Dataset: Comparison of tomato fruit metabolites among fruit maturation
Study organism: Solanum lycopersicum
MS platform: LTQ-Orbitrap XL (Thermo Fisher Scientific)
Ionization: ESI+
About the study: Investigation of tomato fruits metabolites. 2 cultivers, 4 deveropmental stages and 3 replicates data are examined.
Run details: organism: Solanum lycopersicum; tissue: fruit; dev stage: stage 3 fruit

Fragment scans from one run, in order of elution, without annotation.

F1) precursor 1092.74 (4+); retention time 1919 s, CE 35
|| peak_mz || int [%] ||
|| 1418.98 || 100 ||
|| 1064.18 || 46 ||
|| 1060.13 || 36 ||
|| 1088.81 || 32 ||
|| 1381.01 || 24 ||
|| 1092.87 || 21 ||
|| 1064.85 || 18 ||
|| 1381.90 || 10 ||
|| 1056.04 || 7 ||
|| 1057.41 || 6 ||
|| 1055.43 || 6 ||
|| 1413.13 || 5 ||
|| 1375.49 || 4 ||
|| 1036.13 || 3 ||

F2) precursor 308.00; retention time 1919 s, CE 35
|| peak_mz || int [%] ||
|| 266.80 || 100 ||
|| 279.70 || 60 ||
|| 243.87 || 22 ||
|| 271.76 || 16 ||
|| 247.31 || 12 ||

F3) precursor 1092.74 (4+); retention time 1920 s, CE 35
|| peak_mz || int [%] ||
|| 1418.78 || 100 ||
|| 1064.18 || 60 ||
|| 1088.76 || 29 ||
|| 1060.04 || 29 ||
|| 1380.66 || 19 ||
|| 1381.50 || 14 ||
|| 1092.66 || 11 ||
|| 1412.85 || 8 ||
|| 1057.24 || 7 ||
|| 1059.41 || 7 ||
|| 1088.08 || 6 ||
|| 1417.91 || 6 ||
|| 1055.28 || 5 ||
|| 1055.89 || 4 ||

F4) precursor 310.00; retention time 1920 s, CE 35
|| peak_mz || int [%] ||
|| 292.71 || 100 ||
|| 265.06 || 26 ||
|| 249.83 || 21 ||
|| 282.69 || 16 ||
|| 288.84 || 13 ||
|| 307.03 || 10 ||
|| 207.23 || 7 ||

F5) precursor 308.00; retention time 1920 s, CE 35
|| peak_mz || int [%] ||
|| 289.78 || 100 ||
|| 291.72 || 16 ||
|| 215.78 || 8 ||
|| 162.17 || 8 ||
|| 305.93 || 7 ||
|| 262.79 || 5 ||

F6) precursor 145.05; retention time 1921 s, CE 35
|| peak_mz || int [%] ||
|| 144.49 || 100 ||
|| 145.48 || 1 ||

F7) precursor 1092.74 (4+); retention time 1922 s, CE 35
|| peak_mz || int [%] ||
|| 1418.93 || 100 ||
|| 1064.18 || 68 ||
|| 1418.07 || 43 ||
|| 1088.41 || 38 ||
|| 1060.07 || 34 ||
|| 1381.50 || 26 ||
|| 1380.53 || 24 ||
|| 1059.39 || 17 ||
|| 1092.54 || 17 ||
|| 1055.34 || 11 ||
|| 1089.25 || 10 ||
|| 1412.61 || 8 ||
|| 1056.96 || 7 ||
|| 1053.10 || 6 ||

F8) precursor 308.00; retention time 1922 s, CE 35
|| peak_mz || int [%] ||
|| 261.94 || 100 ||
|| 254.21 || 23 ||

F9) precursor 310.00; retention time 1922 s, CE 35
|| peak_mz || int [%] ||
|| 292.80 || 100 ||
|| 251.86 || 25 ||
|| 263.73 || 10 ||
|| 250.77 || 6 ||
|| 281.85 || 4 ||

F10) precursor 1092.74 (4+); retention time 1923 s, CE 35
|| peak_mz || int [%] ||
|| 1419.24 || 100 ||
|| 1064.42 || 91 ||
|| 1418.44 || 44 ||
|| 1060.09 || 42 ||
|| 1092.82 || 36 ||
|| 1088.45 || 26 ||
|| 1381.51 || 25 ||
|| 1089.15 || 21 ||
|| 1380.77 || 14 ||
|| 1055.72 || 13 ||
|| 1063.75 || 7 ||
|| 1412.91 || 5 ||
|| 1053.09 || 5 ||
|| 1031.73 || 4 ||

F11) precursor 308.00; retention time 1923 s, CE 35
|| peak_mz || int [%] ||
|| 249.73 || 100 ||
|| 271.76 || 96 ||
|| 287.74 || 73 ||
|| 234.91 || 40 ||
|| 257.85 || 37 ||
|| 235.94 || 32 ||
|| 248.74 || 26 ||
|| 215.98 || 25 ||
|| 267.89 || 15 ||

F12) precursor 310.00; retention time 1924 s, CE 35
|| peak_mz || int [%] ||
|| 291.87 || 100 ||
|| 263.73 || 64 ||
|| 292.69 || 43 ||
|| 291.07 || 39 ||

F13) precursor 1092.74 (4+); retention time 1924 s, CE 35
|| peak_mz || int [%] ||
|| 1418.97 || 100 ||
|| 1064.28 || 71 ||
|| 1381.15 || 42 ||
|| 1088.58 || 38 ||
|| 1059.88 || 38 ||
|| 1418.17 || 32 ||
|| 1092.65 || 24 ||
|| 1057.46 || 9 ||
|| 1060.75 || 8 ||
|| 1412.77 || 8 ||
|| 1055.50 || 7 ||
|| 1063.55 || 6 ||
|| 1084.24 || 5 ||
|| 1053.07 || 4 ||

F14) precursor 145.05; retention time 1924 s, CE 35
|| peak_mz || int [%] ||
|| 144.47 || 100 ||
|| 145.46 || 2 ||

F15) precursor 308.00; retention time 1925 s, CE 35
|| peak_mz || int [%] ||
|| 289.77 || 100 ||
|| 266.73 || 99 ||
|| 279.89 || 57 ||
|| 273.06 || 43 ||
|| 189.83 || 38 ||

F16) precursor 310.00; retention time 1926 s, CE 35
|| peak_mz || int [%] ||
|| 267.71 || 100 ||
|| 291.84 || 75 ||
|| 292.72 || 69 ||
|| 291.18 || 27 ||
|| 281.78 || 18 ||
|| 266.76 || 14 ||
|| 183.79 || 4 ||

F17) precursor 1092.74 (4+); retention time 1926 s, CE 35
|| peak_mz || int [%] ||
|| 1418.74 || 100 ||
|| 1063.94 || 39 ||
|| 1059.99 || 33 ||
|| 1381.05 || 31 ||
|| 1088.43 || 28 ||
|| 1064.62 || 20 ||
|| 1092.56 || 14 ||
|| 1089.16 || 8 ||
|| 1055.79 || 7 ||
|| 1057.28 || 6 ||
|| 1413.47 || 5 ||
|| 1375.22 || 4 ||
|| 1059.23 || 4 ||
|| 1055.14 || 4 ||

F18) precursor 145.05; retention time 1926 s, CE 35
|| peak_mz || int [%] ||
|| 144.51 || 100 ||

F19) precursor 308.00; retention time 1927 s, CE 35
|| peak_mz || int [%] ||
|| 272.79 || 100 ||
|| 266.78 || 74 ||
|| 265.74 || 58 ||
|| 270.90 || 52 ||
|| 279.81 || 22 ||
|| 277.70 || 10 ||
|| 262.91 || 6 ||

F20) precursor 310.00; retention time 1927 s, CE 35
|| peak_mz || int [%] ||
|| 292.85 || 100 ||
|| 288.78 || 46 ||
|| 281.83 || 21 ||
|| 247.73 || 21 ||
|| 268.77 || 8 ||
|| 293.82 || 7 ||
|| 96.91 || 4 ||

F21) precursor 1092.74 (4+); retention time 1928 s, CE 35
|| peak_mz || int [%] ||
|| 1418.75 || 100 ||
|| 1064.37 || 43 ||
|| 1381.23 || 24 ||
|| 1088.34 || 24 ||
|| 1059.54 || 23 ||
|| 1063.71 || 20 ||
|| 1092.56 || 16 ||
|| 1380.34 || 11 ||
|| 1089.01 || 11 ||
|| 1060.33 || 10 ||
|| 1055.36 || 10 ||
|| 1417.84 || 9 ||
|| 1412.84 || 4 ||
|| 1035.82 || 4 ||

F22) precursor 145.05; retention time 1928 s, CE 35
|| peak_mz || int [%] ||
|| 144.48 || 100 ||

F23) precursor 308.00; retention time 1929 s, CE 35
|| peak_mz || int [%] ||
|| 272.31 || 100 ||
|| 290.88 || 58 ||
|| 280.05 || 46 ||
|| 288.74 || 31 ||
|| 180.88 || 19 ||
|| 168.81 || 18 ||
|| 273.03 || 13 ||
|| 171.80 || 11 ||

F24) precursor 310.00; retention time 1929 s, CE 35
|| peak_mz || int [%] ||
|| 291.10 || 100 ||
|| 291.85 || 89 ||
|| 268.17 || 71 ||
|| 273.89 || 58 ||
|| 251.93 || 23 ||
|| 268.87 || 22 ||
|| 274.89 || 9 ||

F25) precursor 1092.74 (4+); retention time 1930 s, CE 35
|| peak_mz || int [%] ||
|| 1418.93 || 100 ||
|| 1064.56 || 43 ||
|| 1059.96 || 42 ||
|| 1063.92 || 39 ||
|| 1088.44 || 33 ||
|| 1380.86 || 30 ||
|| 1418.21 || 27 ||
|| 1092.74 || 22 ||
|| 1055.54 || 15 ||
|| 1381.69 || 11 ||
|| 1089.22 || 9 ||
|| 1057.57 || 7 ||
|| 1056.77 || 5 ||
|| 1412.81 || 5 ||

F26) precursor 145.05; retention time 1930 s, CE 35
|| peak_mz || int [%] ||
|| 144.52 || 100 ||
|| 145.49 || 1 ||

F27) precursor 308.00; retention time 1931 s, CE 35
|| peak_mz || int [%] ||
|| 290.73 || 100 ||
|| 184.90 || 18 ||
|| 261.89 || 10 ||
|| 179.82 || 9 ||
|| 270.81 || 5 ||

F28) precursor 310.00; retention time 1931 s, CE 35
|| peak_mz || int [%] ||
|| 292.93 || 100 ||
|| 251.88 || 57 ||
|| 232.89 || 36 ||
|| 267.18 || 31 ||
|| 289.08 || 24 ||
|| 235.88 || 23 ||

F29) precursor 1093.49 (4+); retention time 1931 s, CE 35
|| peak_mz || int [%] ||
|| 1418.85 || 100 ||
|| 1064.52 || 36 ||
|| 1381.21 || 26 ||
|| 1060.26 || 24 ||
|| 1063.86 || 22 ||
|| 1088.35 || 21 ||
|| 1059.56 || 19 ||
|| 1089.04 || 18 ||
|| 1057.41 || 9 ||
|| 1418.08 || 8 ||
|| 1055.33 || 7 ||
|| 1056.11 || 6 ||
|| 1380.42 || 6 ||
|| 1412.72 || 5 ||

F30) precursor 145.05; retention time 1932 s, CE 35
|| peak_mz || int [%] ||
|| 127.03 || 100 ||

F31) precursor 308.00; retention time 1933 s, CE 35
|| peak_mz || int [%] ||
|| 265.92 || 100 ||
|| 210.82 || 73 ||
|| 234.93 || 69 ||
|| 287.03 || 38 ||
|| 250.86 || 29 ||
|| 279.22 || 19 ||
|| 136.86 || 15 ||
|| 272.91 || 13 ||

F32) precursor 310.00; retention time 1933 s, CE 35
|| peak_mz || int [%] ||
|| 291.68 || 100 ||
|| 292.71 || 23 ||
|| 273.71 || 14 ||
|| 300.28 || 14 ||
|| 251.83 || 12 ||
|| 281.83 || 10 ||
|| 288.16 || 6 ||
|| 283.34 || 5 ||
|| 141.84 || 5 ||
|| 288.99 || 4 ||
|| 290.19 || 3 ||

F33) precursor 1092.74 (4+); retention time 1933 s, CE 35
|| peak_mz || int [%] ||
|| 1418.77 || 100 ||
|| 1064.18 || 51 ||
|| 1088.58 || 36 ||
|| 1060.10 || 28 ||
|| 1380.99 || 17 ||
|| 1092.61 || 16 ||
|| 1417.94 || 14 ||
|| 1059.39 || 11 ||
|| 1381.76 || 11 ||
|| 1380.35 || 9 ||
|| 1057.06 || 7 ||
|| 1055.91 || 7 ||
|| 1063.48 || 7 ||
|| 1055.12 || 5 ||

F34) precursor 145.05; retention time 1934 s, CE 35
|| peak_mz || int [%] ||
|| 144.52 || 100 ||
|| 145.53 || 1 ||

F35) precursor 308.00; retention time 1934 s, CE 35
|| peak_mz || int [%] ||
|| 243.98 || 100 ||
|| 265.71 || 80 ||
|| 261.72 || 76 ||
|| 249.87 || 75 ||

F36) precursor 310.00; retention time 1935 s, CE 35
|| peak_mz || int [%] ||
|| 292.81 || 100 ||
|| 290.96 || 42 ||
|| 268.03 || 28 ||
|| 249.89 || 22 ||
|| 251.98 || 22 ||
|| 189.88 || 16 ||
|| 273.91 || 11 ||
|| 231.83 || 3 ||

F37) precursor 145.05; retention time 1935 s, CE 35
|| peak_mz || int [%] ||
|| 144.49 || 100 ||
|| 145.52 || 1 ||

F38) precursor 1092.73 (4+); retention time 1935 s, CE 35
|| peak_mz || int [%] ||
|| 1419.01 || 100 ||
|| 1418.26 || 99 ||
|| 1063.89 || 60 ||
|| 1059.70 || 56 ||
|| 1064.55 || 52 ||
|| 1381.37 || 38 ||
|| 1380.60 || 34 ||
|| 1088.24 || 34 ||
|| 1088.88 || 30 ||
|| 1092.60 || 23 ||
|| 1060.45 || 18 ||
|| 1055.33 || 13 ||
|| 1056.08 || 9 ||
|| 1057.17 || 9 ||

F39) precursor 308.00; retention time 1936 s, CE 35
|| peak_mz || int [%] ||
|| 290.02 || 100 ||
|| 290.88 || 80 ||
|| 288.91 || 70 ||
|| 244.08 || 40 ||
|| 271.93 || 40 ||
|| 248.77 || 21 ||
|| 272.90 || 17 ||
|| 249.83 || 10 ||

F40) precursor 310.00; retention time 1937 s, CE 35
|| peak_mz || int [%] ||
|| 268.78 || 100 ||
|| 274.08 || 83 ||
|| 289.73 || 62 ||
|| 234.89 || 31 ||

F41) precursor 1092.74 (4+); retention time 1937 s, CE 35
|| peak_mz || int [%] ||
|| 1418.79 || 100 ||
|| 1059.82 || 39 ||
|| 1088.59 || 32 ||
|| 1063.81 || 31 ||
|| 1064.44 || 29 ||
|| 1380.64 || 24 ||
|| 1381.45 || 15 ||
|| 1417.91 || 12 ||
|| 1055.56 || 12 ||
|| 1092.59 || 11 ||
|| 1412.71 || 7 ||
|| 1056.98 || 5 ||
|| 1375.40 || 4 ||
|| 1087.90 || 4 ||

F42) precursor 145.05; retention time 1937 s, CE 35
|| peak_mz || int [%] ||
|| 144.54 || 100 ||
|| 145.49 || 2 ||

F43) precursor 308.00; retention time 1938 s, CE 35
|| peak_mz || int [%] ||
|| 290.69 || 100 ||
|| 289.92 || 94 ||
|| 248.79 || 17 ||
|| 280.99 || 14 ||
|| 272.89 || 14 ||
|| 306.06 || 11 ||
|| 231.91 || 6 ||
|| 243.12 || 5 ||

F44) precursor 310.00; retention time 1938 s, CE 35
|| peak_mz || int [%] ||
|| 246.84 || 100 ||
|| 251.73 || 87 ||
|| 263.78 || 83 ||
|| 234.99 || 61 ||
|| 281.81 || 56 ||
|| 282.72 || 48 ||

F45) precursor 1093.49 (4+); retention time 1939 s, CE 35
|| peak_mz || int [%] ||
|| 1418.82 || 100 ||
|| 1064.29 || 64 ||
|| 1088.64 || 34 ||
|| 1059.75 || 25 ||
|| 1380.87 || 25 ||
|| 1060.49 || 13 ||
|| 1381.80 || 10 ||
|| 1057.20 || 8 ||
|| 1055.89 || 7 ||
|| 1412.88 || 6 ||
|| 1375.53 || 4 ||
|| 1063.54 || 4 ||
|| 1084.38 || 4 ||
|| 1035.81 || 3 ||

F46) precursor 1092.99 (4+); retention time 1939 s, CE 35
|| peak_mz || int [%] ||
|| 1418.64 || 100 ||
|| 1064.08 || 64 ||
|| 1059.86 || 36 ||
|| 1088.59 || 30 ||
|| 1380.86 || 27 ||
|| 1417.86 || 9 ||
|| 1055.31 || 6 ||
|| 1412.46 || 6 ||
|| 1381.74 || 5 ||
|| 1056.89 || 5 ||
|| 1057.54 || 5 ||
|| 1087.96 || 5 ||
|| 1413.27 || 4 ||
|| 1031.37 || 3 ||

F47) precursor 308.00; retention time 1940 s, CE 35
|| peak_mz || int [%] ||
|| 289.71 || 100 ||
|| 248.87 || 63 ||
|| 289.08 || 28 ||
|| 261.96 || 12 ||
|| 271.82 || 8 ||

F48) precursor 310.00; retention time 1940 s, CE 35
|| peak_mz || int [%] ||
|| 291.81 || 100 ||
|| 281.71 || 16 ||
|| 266.85 || 14 ||

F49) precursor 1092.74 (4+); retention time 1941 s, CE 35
|| peak_mz || int [%] ||
|| 1418.85 || 100 ||
|| 1064.31 || 55 ||
|| 1060.01 || 35 ||
|| 1088.63 || 32 ||
|| 1380.96 || 21 ||
|| 1092.65 || 18 ||
|| 1418.06 || 9 ||
|| 1381.76 || 9 ||
|| 1063.68 || 8 ||
|| 1059.36 || 5 ||
|| 1056.78 || 5 ||
|| 1057.69 || 5 ||
|| 1375.30 || 4 ||
|| 1055.11 || 4 ||

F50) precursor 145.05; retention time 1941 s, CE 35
|| peak_mz || int [%] ||
|| 145.45 || 100 ||
|| 126.91 || 1 ||

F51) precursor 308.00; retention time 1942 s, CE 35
|| peak_mz || int [%] ||
|| 289.79 || 100 ||
|| 289.16 || 26 ||
|| 248.85 || 6 ||
|| 291.10 || 5 ||

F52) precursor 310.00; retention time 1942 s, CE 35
|| peak_mz || int [%] ||
|| 291.84 || 100 ||
|| 292.85 || 30 ||
|| 291.14 || 26 ||
|| 288.95 || 12 ||

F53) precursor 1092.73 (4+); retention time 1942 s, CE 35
|| peak_mz || int [%] ||
|| 1418.84 || 100 ||
|| 1064.28 || 61 ||
|| 1060.23 || 23 ||
|| 1380.84 || 23 ||
|| 1092.68 || 18 ||
|| 1088.32 || 16 ||
|| 1088.95 || 16 ||
|| 1059.53 || 13 ||
|| 1381.67 || 9 ||
|| 1055.57 || 8 ||
|| 1057.48 || 6 ||
|| 1413.26 || 6 ||
|| 1053.09 || 5 ||
|| 1063.61 || 4 ||

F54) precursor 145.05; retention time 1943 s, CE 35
|| peak_mz || int [%] ||
|| 144.50 || 100 ||
|| 145.50 || 2 ||

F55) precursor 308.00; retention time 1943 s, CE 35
|| peak_mz || int [%] ||
|| 290.78 || 100 ||
|| 290.03 || 85 ||
|| 248.88 || 16 ||
|| 272.78 || 13 ||
|| 254.72 || 10 ||
|| 160.82 || 9 ||
|| 272.12 || 9 ||
|| 247.09 || 7 ||
|| 112.92 || 3 ||

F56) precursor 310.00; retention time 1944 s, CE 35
|| peak_mz || int [%] ||
|| 291.68 || 100 ||
|| 292.78 || 92 ||
|| 251.76 || 19 ||
|| 168.90 || 12 ||
|| 274.72 || 6 ||
|| 165.84 || 6 ||

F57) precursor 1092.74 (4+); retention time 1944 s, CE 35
|| peak_mz || int [%] ||
|| 1418.75 || 100 ||
|| 1064.19 || 55 ||
|| 1088.50 || 34 ||
|| 1060.06 || 26 ||
|| 1381.45 || 17 ||
|| 1380.72 || 13 ||
|| 1092.53 || 13 ||
|| 1059.42 || 12 ||
|| 1412.71 || 7 ||
|| 1057.27 || 6 ||
|| 1055.32 || 6 ||
|| 1417.91 || 5 ||
|| 1084.30 || 3 ||
|| 1053.20 || 3 ||

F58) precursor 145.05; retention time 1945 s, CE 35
|| peak_mz || int [%] ||
|| 144.59 || 100 ||

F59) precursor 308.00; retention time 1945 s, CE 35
|| peak_mz || int [%] ||
|| 288.76 || 100 ||
|| 265.14 || 59 ||
|| 281.90 || 32 ||
|| 300.75 || 29 ||
|| 266.71 || 22 ||
|| 279.93 || 13 ||
|| 279.29 || 9 ||

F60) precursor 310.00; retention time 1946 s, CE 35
|| peak_mz || int [%] ||
|| 291.94 || 100 ||
|| 291.28 || 39 ||
|| 263.02 || 24 ||
|| 292.97 || 21 ||
|| 264.75 || 15 ||
|| 249.11 || 8 ||
|| 177.89 || 7 ||
|| 252.00 || 4 ||
|| 263.89 || 3 ||

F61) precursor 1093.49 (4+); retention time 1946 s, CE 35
|| peak_mz || int [%] ||
|| 1064.25 || 100 ||
|| 1418.40 || 82 ||
|| 1419.25 || 81 ||
|| 1088.66 || 54 ||
|| 1060.28 || 31 ||
|| 1380.76 || 30 ||
|| 1059.55 || 27 ||
|| 1381.65 || 15 ||
|| 1055.70 || 10 ||
|| 1057.52 || 10 ||
|| 1412.82 || 7 ||
|| 1084.74 || 6 ||
|| 1375.00 || 6 ||
|| 1035.93 || 5 ||

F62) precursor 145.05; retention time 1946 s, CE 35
|| peak_mz || int [%] ||
|| 144.47 || 100 ||
|| 145.47 || 2 ||

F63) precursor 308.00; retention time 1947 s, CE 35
|| peak_mz || int [%] ||
|| 290.73 || 100 ||
|| 289.82 || 75 ||
|| 266.75 || 30 ||
|| 249.76 || 28 ||
|| 298.72 || 26 ||
|| 271.09 || 18 ||
|| 200.93 || 16 ||
|| 243.92 || 12 ||
|| 280.35 || 5 ||

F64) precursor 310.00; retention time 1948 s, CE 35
|| peak_mz || int [%] ||
|| 292.89 || 100 ||
|| 268.10 || 21 ||
|| 268.71 || 17 ||
|| 178.88 || 16 ||
|| 267.28 || 10 ||
|| 195.80 || 8 ||
|| 251.11 || 8 ||
|| 147.82 || 6 ||

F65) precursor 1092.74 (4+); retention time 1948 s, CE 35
|| peak_mz || int [%] ||
|| 1418.81 || 100 ||
|| 1064.21 || 61 ||
|| 1088.55 || 32 ||
|| 1059.85 || 31 ||
|| 1381.23 || 28 ||
|| 1092.50 || 13 ||
|| 1417.93 || 12 ||
|| 1063.56 || 7 ||
|| 1057.23 || 7 ||
|| 1055.79 || 7 ||
|| 1380.21 || 6 ||
|| 1413.07 || 5 ||
|| 1052.81 || 4 ||
|| 1412.31 || 4 ||

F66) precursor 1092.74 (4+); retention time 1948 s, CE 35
|| peak_mz || int [%] ||
|| 1418.99 || 100 ||
|| 1064.52 || 60 ||
|| 1088.77 || 30 ||
|| 1381.54 || 24 ||
|| 1092.94 || 23 ||
|| 1059.82 || 19 ||
|| 1060.44 || 16 ||
|| 1055.60 || 9 ||
|| 1380.72 || 8 ||
|| 1418.23 || 8 ||
|| 1057.34 || 6 ||
|| 1412.98 || 4 ||
|| 1089.51 || 4 ||
|| 1420.42 || 4 ||

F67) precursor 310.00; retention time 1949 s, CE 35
|| peak_mz || int [%] ||
|| 291.79 || 100 ||
|| 289.07 || 26 ||
|| 281.98 || 22 ||
|| 153.81 || 12 ||
|| 251.93 || 12 ||
|| 274.22 || 10 ||
|| 254.80 || 7 ||
|| 232.90 || 7 ||

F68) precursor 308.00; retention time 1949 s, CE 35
|| peak_mz || int [%] ||
|| 290.75 || 100 ||
|| 289.73 || 76 ||
|| 266.73 || 43 ||
|| 171.19 || 8 ||
|| 265.07 || 4 ||

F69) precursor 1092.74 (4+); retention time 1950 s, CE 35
|| peak_mz || int [%] ||
|| 1418.45 || 100 ||
|| 1419.26 || 77 ||
|| 1088.64 || 64 ||
|| 1059.92 || 62 ||
|| 1064.60 || 52 ||
|| 1063.90 || 48 ||
|| 1092.69 || 35 ||
|| 1380.82 || 33 ||
|| 1381.69 || 18 ||
|| 1055.82 || 17 ||
|| 1057.30 || 11 ||
|| 1052.98 || 8 ||
|| 1413.51 || 8 ||
|| 1412.72 || 7 ||

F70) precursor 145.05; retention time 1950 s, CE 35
|| peak_mz || int [%] ||
|| 142.99 || 100 ||

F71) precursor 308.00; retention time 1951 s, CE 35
|| peak_mz || int [%] ||
|| 289.72 || 100 ||
|| 272.14 || 28 ||
|| 248.04 || 17 ||
|| 262.81 || 12 ||
|| 277.85 || 8 ||

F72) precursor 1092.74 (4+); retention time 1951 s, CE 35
|| peak_mz || int [%] ||
|| 1418.29 || 100 ||
|| 1419.12 || 96 ||
|| 1064.42 || 70 ||
|| 1381.08 || 53 ||
|| 1063.79 || 45 ||
|| 1088.35 || 44 ||
|| 1060.20 || 41 ||
|| 1059.47 || 24 ||
|| 1092.54 || 17 ||
|| 1089.08 || 16 ||
|| 1057.22 || 14 ||
|| 1055.22 || 12 ||
|| 1055.98 || 10 ||
|| 1412.46 || 8 ||

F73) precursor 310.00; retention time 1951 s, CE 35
|| peak_mz || int [%] ||
|| 291.82 || 100 ||
|| 292.73 || 18 ||
|| 282.85 || 17 ||
|| 291.12 || 15 ||
|| 263.81 || 12 ||
|| 265.84 || 5 ||
|| 244.92 || 4 ||
|| 269.22 || 3 ||

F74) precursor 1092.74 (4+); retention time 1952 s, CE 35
|| peak_mz || int [%] ||
|| 1419.04 || 100 ||
|| 1064.43 || 59 ||
|| 1060.16 || 35 ||
|| 1088.91 || 32 ||
|| 1381.35 || 32 ||
|| 1092.85 || 18 ||
|| 1055.85 || 11 ||
|| 1057.39 || 10 ||
|| 1418.27 || 8 ||
|| 1088.29 || 6 ||
|| 1380.58 || 6 ||
|| 1412.92 || 5 ||
|| 1375.44 || 4 ||
|| 1413.75 || 3 ||

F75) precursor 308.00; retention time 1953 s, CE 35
|| peak_mz || int [%] ||
|| 289.78 || 100 ||
|| 279.74 || 14 ||
|| 222.82 || 11 ||
|| 304.97 || 7 ||
|| 305.75 || 5 ||

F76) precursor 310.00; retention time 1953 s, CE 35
|| peak_mz || int [%] ||
|| 291.70 || 100 ||
|| 292.71 || 63 ||
|| 264.73 || 17 ||
|| 231.99 || 11 ||
|| 267.90 || 8 ||
|| 290.09 || 8 ||
|| 288.79 || 7 ||
|| 241.73 || 7 ||
|| 199.80 || 5 ||

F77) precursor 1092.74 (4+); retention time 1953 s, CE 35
|| peak_mz || int [%] ||
|| 1418.76 || 100 ||
|| 1064.18 || 66 ||
|| 1059.78 || 34 ||
|| 1088.67 || 31 ||
|| 1380.66 || 19 ||
|| 1381.42 || 18 ||
|| 1417.93 || 12 ||
|| 1092.61 || 11 ||
|| 1413.17 || 9 ||
|| 1055.37 || 8 ||
|| 1060.49 || 8 ||
|| 1057.17 || 6 ||
|| 1056.22 || 3 ||
|| 1084.10 || 3 ||

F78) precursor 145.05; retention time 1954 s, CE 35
|| peak_mz || int [%] ||
|| 142.83 || 100 ||

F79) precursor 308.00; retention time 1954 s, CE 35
|| peak_mz || int [%] ||
|| 289.73 || 100 ||
|| 290.82 || 37 ||
|| 280.71 || 31 ||
|| 219.85 || 17 ||
|| 250.02 || 9 ||
|| 181.93 || 7 ||
|| 279.85 || 6 ||
|| 270.19 || 4 ||
|| 248.81 || 3 ||

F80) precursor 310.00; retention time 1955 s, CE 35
|| peak_mz || int [%] ||
|| 291.82 || 100 ||
|| 263.74 || 40 ||
|| 300.37 || 25 ||
|| 264.90 || 21 ||
|| 292.73 || 20 ||
|| 251.72 || 13 ||
|| 230.87 || 12 ||
|| 245.90 || 9 ||

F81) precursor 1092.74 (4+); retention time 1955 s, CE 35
|| peak_mz || int [%] ||
|| 1418.72 || 100 ||
|| 1059.87 || 43 ||
|| 1381.05 || 34 ||
|| 1063.85 || 33 ||
|| 1064.52 || 27 ||
|| 1088.84 || 20 ||
|| 1088.20 || 13 ||
|| 1055.58 || 11 ||
|| 1417.95 || 8 ||
|| 1092.65 || 8 ||
|| 1057.44 || 7 ||
|| 1412.58 || 6 ||
|| 1375.29 || 4 ||
|| 1084.35 || 4 ||

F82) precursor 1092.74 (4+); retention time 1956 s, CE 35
|| peak_mz || int [%] ||
|| 1419.04 || 100 ||
|| 1064.47 || 54 ||
|| 1060.18 || 35 ||
|| 1088.85 || 35 ||
|| 1092.88 || 24 ||
|| 1380.91 || 20 ||
|| 1381.63 || 10 ||
|| 1418.32 || 8 ||
|| 1055.96 || 7 ||
|| 1057.24 || 5 ||
|| 1063.76 || 5 ||
|| 1059.56 || 5 ||
|| 1036.10 || 5 ||
|| 1412.91 || 4 ||

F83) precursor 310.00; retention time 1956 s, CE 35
|| peak_mz || int [%] ||
|| 292.70 || 100 ||
|| 291.76 || 84 ||
|| 281.74 || 46 ||
|| 278.92 || 28 ||
|| 235.99 || 17 ||
|| 283.77 || 17 ||
|| 273.93 || 12 ||
|| 250.92 || 12 ||
|| 282.79 || 10 ||
|| 264.79 || 9 ||
|| 188.89 || 7 ||
|| 264.10 || 4 ||

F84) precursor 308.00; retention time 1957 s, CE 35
|| peak_mz || int [%] ||
|| 260.77 || 100 ||
|| 271.70 || 53 ||
|| 276.80 || 51 ||
|| 250.02 || 30 ||
|| 246.81 || 23 ||
|| 254.27 || 16 ||

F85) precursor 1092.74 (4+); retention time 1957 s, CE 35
|| peak_mz || int [%] ||
|| 1418.38 || 100 ||
|| 1064.23 || 79 ||
|| 1419.19 || 59 ||
|| 1059.90 || 51 ||
|| 1088.27 || 30 ||
|| 1380.62 || 25 ||
|| 1381.49 || 20 ||
|| 1092.55 || 17 ||
|| 1088.98 || 17 ||
|| 1413.21 || 11 ||
|| 1057.17 || 9 ||
|| 1055.86 || 7 ||
|| 1055.23 || 7 ||
|| 1375.54 || 6 ||

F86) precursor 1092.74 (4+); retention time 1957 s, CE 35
|| peak_mz || int [%] ||
|| 1418.99 || 100 ||
|| 1064.48 || 53 ||
|| 1060.17 || 34 ||
|| 1088.83 || 31 ||
|| 1092.85 || 23 ||
|| 1380.87 || 20 ||
|| 1063.88 || 13 ||
|| 1381.75 || 12 ||
|| 1418.11 || 8 ||
|| 1059.54 || 7 ||
|| 1055.46 || 7 ||
|| 1057.45 || 6 ||
|| 1412.82 || 5 ||
|| 1056.06 || 4 ||

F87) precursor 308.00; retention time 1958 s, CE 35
|| peak_mz || int [%] ||
|| 290.70 || 100 ||
|| 287.69 || 19 ||
|| 279.69 || 19 ||
|| 145.83 || 11 ||
|| 262.29 || 10 ||
|| 271.20 || 8 ||
|| 291.97 || 5 ||

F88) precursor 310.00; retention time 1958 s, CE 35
|| peak_mz || int [%] ||
|| 291.83 || 100 ||
|| 292.86 || 61 ||
|| 290.88 || 45 ||
|| 289.14 || 17 ||
|| 231.95 || 14 ||
|| 289.75 || 9 ||
|| 233.89 || 8 ||

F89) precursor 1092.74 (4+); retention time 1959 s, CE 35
|| peak_mz || int [%] ||
|| 1418.88 || 100 ||
|| 1064.27 || 62 ||
|| 1088.66 || 35 ||
|| 1381.13 || 34 ||
|| 1060.24 || 22 ||
|| 1059.59 || 19 ||
|| 1092.78 || 12 ||
|| 1057.33 || 8 ||
|| 1418.08 || 8 ||
|| 1055.22 || 6 ||
|| 1056.03 || 6 ||
|| 1412.66 || 4 ||
|| 1413.41 || 4 ||
|| 1084.20 || 4 ||

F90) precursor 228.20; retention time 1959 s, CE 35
|| peak_mz || int [%] ||
|| 210.93 || 100 ||
|| 207.83 || 8 ||
|| 192.84 || 7 ||

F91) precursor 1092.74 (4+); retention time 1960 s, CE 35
|| peak_mz || int [%] ||
|| 1418.78 || 100 ||
|| 1064.23 || 60 ||
|| 1088.66 || 32 ||
|| 1381.22 || 26 ||
|| 1060.20 || 23 ||
|| 1059.43 || 15 ||
|| 1092.51 || 11 ||
|| 1380.38 || 10 ||
|| 1417.88 || 9 ||
|| 1063.53 || 7 ||
|| 1413.14 || 7 ||
|| 1055.16 || 6 ||
|| 1055.84 || 5 ||
|| 1057.50 || 5 ||
